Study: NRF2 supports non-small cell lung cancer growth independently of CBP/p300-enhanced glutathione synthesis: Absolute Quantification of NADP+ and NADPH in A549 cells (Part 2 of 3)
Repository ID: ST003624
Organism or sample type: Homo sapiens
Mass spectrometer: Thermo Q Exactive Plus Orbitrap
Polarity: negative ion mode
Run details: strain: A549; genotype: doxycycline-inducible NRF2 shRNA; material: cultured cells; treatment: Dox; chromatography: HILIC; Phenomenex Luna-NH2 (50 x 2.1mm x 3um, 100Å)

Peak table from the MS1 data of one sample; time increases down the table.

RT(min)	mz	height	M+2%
10.50	60.017	1.9e6	-
10.50	73.030	3.8e5	-
10.50	136.937	1.2e5	-
10.50	127.002	1.7e6	-
10.50	156.944	1.0e6	-
10.50	116.929	1.7e5	-
10.51	61.021	6.3e4	-
10.52	132.982	4.1e5	-
10.52	73.030	3.7e5	-
10.53	155.947	1.6e6	-
10.53	154.942	1.1e5	-
10.54	175.043	1.3e6	-
10.54	155.002	4.1e5	-
10.54	127.002	1.7e6	-
10.55	60.017	1.9e6	-
10.57	61.989	9.5e5	-
10.58	83.025	2.1e5	-
10.58	99.007	1.6e5	-
10.59	94.981	1.1e6	-
10.59	76.970	2.9e5	-
10.59	155.947	1.6e6	-
10.59	73.030	3.7e5	-
10.59	359.015	6.8e4	-
10.60	83.025	1.8e5	-
10.62	60.017	1.9e6	-
10.63	83.025	1.9e5	-
10.63	76.970	2.7e5	-
10.65	127.002	1.8e6	-
10.65	173.958	1.1e6	-
10.65	94.981	1.1e6	-
10.65	61.989	9.9e5	-
10.65	155.002	3.7e5	-
10.65	99.007	2.3e5	-
10.66	60.017	1.9e6	-
10.66	73.030	3.9e5	-
10.66	76.970	3.1e5	-
10.69	60.017	1.6e6	-
10.69	173.958	1.1e6	-
10.70	155.947	1.5e6	-
10.70	175.043	1.3e6	-
10.70	94.981	1.1e6	-
10.72	60.017	1.7e6	-
10.74	94.981	1.1e6	-
10.74	132.982	4.2e5	-
10.74	76.970	2.7e5	-
10.75	60.017	1.8e6	-
10.77	156.944	1.1e6	-
10.77	155.947	1.6e6	-
10.77	175.043	1.3e6	-
10.78	155.002	3.5e5	-
10.78	154.942	1.2e5	-
10.79	142.021	1.4e6	-
10.79	172.951	8.6e4	-
10.80	132.982	4.3e5	-
10.81	60.017	1.6e6	-
10.82	155.947	1.5e6	-
10.82	156.944	1.0e6	-
10.82	76.970	2.9e5	-
10.82	172.951	8.1e4	-
10.83	60.017	1.8e6	-
10.84	94.981	1.1e6	-
10.85	60.017	2.0e6	-
10.85	61.018	1.9e6	-
10.86	83.025	1.9e5	-
10.88	216.986	6.5e4	-
10.89	155.947	1.5e6	-
10.89	60.017	1.9e6	-
10.90	172.951	8.7e4	-
10.91	60.017	1.9e6	-
10.92	154.954	9.4e4	-
10.93	73.030	3.8e5	-
10.95	132.982	4.5e5	-
10.95	83.025	2.0e5	-
10.95	99.007	1.7e5	-
10.95	136.937	1.1e5	-
10.96	60.017	1.8e6	-
10.98	61.018	1.9e6	-
10.98	60.017	1.8e6	-
10.98	127.002	1.8e6	-
11.00	76.970	2.8e5	-
11.00	172.951	7.5e4	-
11.01	83.025	1.9e5	-
11.02	175.043	1.4e6	-
11.02	132.982	3.5e5	-
11.03	61.021	7.2e4	-
11.04	127.002	1.7e6	-
11.04	142.021	1.5e6	-
11.06	76.970	3.0e5	-
11.06	155.947	1.6e6	-
11.06	132.982	3.8e5	-
11.09	175.043	1.5e6	-
11.09	61.989	1.2e6	-
11.09	173.958	1.2e6	-
11.09	94.981	1.1e6	-
11.11	83.025	2.3e5	-
11.11	127.002	1.7e6	-
11.11	94.981	1.1e6	-
11.12	61.989	1.3e6	-
11.13	172.951	9.8e4	-
11.14	61.989	1.4e6	-
